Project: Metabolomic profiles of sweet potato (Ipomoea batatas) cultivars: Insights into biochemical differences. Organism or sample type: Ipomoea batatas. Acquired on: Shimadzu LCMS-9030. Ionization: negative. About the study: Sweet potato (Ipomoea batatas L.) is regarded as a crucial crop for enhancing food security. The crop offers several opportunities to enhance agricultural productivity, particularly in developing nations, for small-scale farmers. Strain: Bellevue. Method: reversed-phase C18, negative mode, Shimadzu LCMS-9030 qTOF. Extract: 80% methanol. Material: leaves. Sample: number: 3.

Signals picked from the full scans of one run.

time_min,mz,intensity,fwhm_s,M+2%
4.07,565.2307,1.9e3,4,-
4.07,229.1445,1.5e3,4,-
4.07,515.6248,1.4e3,2,-
4.07,415.1983,1.4e3,5,-
4.07,617.2216,1.1e3,4,-
4.07,471.1312,1.1e3,6,-
4.07,661.2603,1.1e3,1,-
4.07,515.7562,1.0e3,2,-
4.07,495.1914,3.9e3,13,-
4.07,561.1258,3.0e3,4,-
4.07,959.3211,9.9e2,4,-
4.07,527.2146,9.5e2,5,-
4.08,551.2710,2.3e3,4,-
4.08,555.2097,1.8e3,4,-
4.08,741.2441,1.4e3,5,-
4.08,413.1130,1.3e3,4,-
4.08,803.2251,1.3e3,6,-
4.08,537.2031,1.0e3,7,-
4.08,523.2183,9.5e2,5,-
4.08,678.2920,9.2e2,1,-
4.08,572.0810,2.5e3,4,-
4.08,681.3151,2.0e3,4,-
4.08,509.2083,1.5e3,4,-
4.08,697.2146,1.2e3,7,-
4.08,624.1462,9.4e2,3,-
4.08,457.1155,9.2e2,4,-
4.09,469.2209,3.3e3,4,43
4.09,437.1462,1.8e3,4,-
4.09,457.2091,1.2e3,7,-
4.09,496.1943,1.1e3,10,-
4.09,591.2602,3.7e3,5,-
4.09,469.1697,2.5e3,6,-
4.09,661.1581,2.5e3,5,-
4.09,945.2516,1.5e3,4,-
4.09,451.0893,1.2e3,3,-
4.09,677.2765,1.1e3,2,-
4.09,523.1827,9.6e2,4,-
4.09,767.2236,9.4e2,4,-
4.09,639.2116,9.3e2,4,-
4.09,663.1943,3.3e3,4,-
4.09,515.2554,3.3e3,9,-
4.09,417.2135,2.7e3,5,-
4.09,545.2613,2.2e3,4,-
4.09,625.2400,1.4e3,4,-
4.09,633.2208,1.2e3,6,-
4.10,845.3835,2.0e3,3,-
4.10,915.2946,1.6e3,4,-
4.10,434.2483,1.5e3,3,-
4.10,509.1026,1.5e3,4,-
4.10,545.1313,1.3e3,6,-
4.10,511.1841,1.1e3,5,-
4.10,550.2402,9.7e2,5,-
4.10,249.0616,2.6e3,4,-
4.10,269.0886,2.6e3,4,-
4.10,287.0961,2.2e3,5,-
4.10,637.2511,1.8e3,6,-
4.10,515.2293,1.6e3,3,-
4.10,701.2459,1.4e3,7,-
4.10,809.3660,1.0e3,4,-
4.10,623.1439,2.6e3,6,-
4.10,551.2550,2.1e3,3,-
4.10,825.2785,1.1e3,3,-
4.11,592.2613,1.6e3,2,-
4.11,593.2802,3.3e3,7,-
4.11,621.3127,2.2e3,3,-
4.11,965.2682,1.4e3,3,-
4.11,819.2559,1.3e3,4,-
4.11,532.2951,1.2e3,3,-
4.11,395.1128,1.2e3,2,-
4.11,867.3262,1.1e3,4,-
4.12,515.2322,1.5e3,4,-
4.12,592.2690,1.3e3,2,-
4.12,735.2735,1.1e3,3,-
4.12,629.1276,1.8e3,6,-
4.12,809.3081,1.3e3,4,-
4.12,949.3778,1.0e3,4,-
4.12,547.2769,2.3e3,5,-
4.12,367.1412,1.1e3,4,-
4.12,596.2909,1.0e3,2,-
4.13,913.1429,2.7e3,4,-
4.13,967.2726,1.5e3,4,-
4.13,765.2619,1.4e3,9,-
4.13,579.2911,1.2e3,4,-
4.13,829.2608,1.1e3,4,-
4.13,532.2593,1.1e3,4,-
4.13,300.0270,9.2e2,5,-
4.13,411.1669,2.7e3,5,-
4.13,659.1668,2.6e3,6,-
4.13,535.1833,1.8e3,6,-
4.13,972.3996,9.4e2,3,-
4.13,925.1530,3.2e3,4,-
4.13,941.1840,3.1e3,3,-
4.13,595.2876,2.5e3,4,-
4.13,869.3334,1.9e3,4,-
4.13,553.1340,1.2e3,7,-
4.13,950.1526,1.1e3,4,-
4.13,555.1493,1.1e3,7,-
4.13,592.2633,9.9e2,3,-
4.14,641.2493,2.7e3,8,-
4.14,915.2661,1.4e3,4,-
